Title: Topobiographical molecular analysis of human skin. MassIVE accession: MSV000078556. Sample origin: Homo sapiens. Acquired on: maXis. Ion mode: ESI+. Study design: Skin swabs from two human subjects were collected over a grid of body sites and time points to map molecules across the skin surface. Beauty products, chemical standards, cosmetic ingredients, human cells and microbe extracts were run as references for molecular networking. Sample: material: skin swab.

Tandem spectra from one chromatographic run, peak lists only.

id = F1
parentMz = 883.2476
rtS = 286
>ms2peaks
176.1206:81
410.0803:75
423.0681:657
424.0717:214
425.0743:150
440.1054:97
453.1138:999
454.1240:379
455.1294:376
883.2582:106
END

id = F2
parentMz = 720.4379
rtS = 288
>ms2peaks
270.2788:88
288.2894:999
289.2885:205
403.1033:546
404.1049:180
405.1054:90
433.1488:849
434.1545:425
435.1479:115
455.1319:99
END

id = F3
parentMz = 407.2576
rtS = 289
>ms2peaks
107.0845:76
121.0461:224
122.0406:105
178.0094:76
258.1380:79
277.1860:79
281.1656:76
389.2420:158
405.2423:92
407.2559:999
END

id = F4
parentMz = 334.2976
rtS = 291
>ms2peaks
119.0848:60
150.0641:83
183.0983:83
281.2433:70
298.2757:72
316.2818:298
317.2870:94
318.2959:68
332.3127:115
334.2939:999
END

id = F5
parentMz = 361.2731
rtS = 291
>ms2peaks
98.9795:65
105.0322:148
117.0648:62
163.0752:100
179.1837:68
226.2150:999
227.2176:278
265.1516:74
304.1738:62
323.2326:68
END

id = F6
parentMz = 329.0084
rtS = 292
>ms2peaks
98.9843:999
149.0600:79
174.9935:582
176.9902:81
250.9972:71
252.0090:88
252.9921:88
285.2778:195
286.2806:151
293.2133:83
END

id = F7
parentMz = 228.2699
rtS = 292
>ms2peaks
121.1023:160
147.0462:179
163.9684:179
186.9541:230
204.1207:173
207.1369:192
209.1542:160
216.1373:154
226.2128:230
228.2683:999
END

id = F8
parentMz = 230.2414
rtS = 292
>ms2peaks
136.1189:241
137.0972:264
149.0577:296
162.0874:264
165.1646:241
173.9845:329
189.9296:252
210.2157:252
221.9604:241
228.2707:999
END

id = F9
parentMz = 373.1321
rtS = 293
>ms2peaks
135.0437:62
153.0215:43
183.0283:131
192.0589:44
211.0247:82
283.0540:77
299.0537:64
343.0746:46
358.1051:46
373.1280:999
END

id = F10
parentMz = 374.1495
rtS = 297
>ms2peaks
111.0795:414
120.9296:534
133.0674:517
183.0288:999
211.0219:448
271.0588:654
283.0587:551
299.0512:620
300.0641:689
358.1106:603
END

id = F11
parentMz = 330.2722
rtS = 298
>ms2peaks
117.9939:86
228.2304:151
264.2654:140
265.2683:88
292.2670:164
294.2785:999
295.2834:169
296.2815:101
312.2899:156
313.2977:120
END

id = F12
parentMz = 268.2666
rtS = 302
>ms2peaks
101.0593:599
135.1233:685
142.1289:628
167.1482:599
198.0957:714
223.2092:628
229.2184:999
235.1602:714
239.2572:799
250.2494:999
END
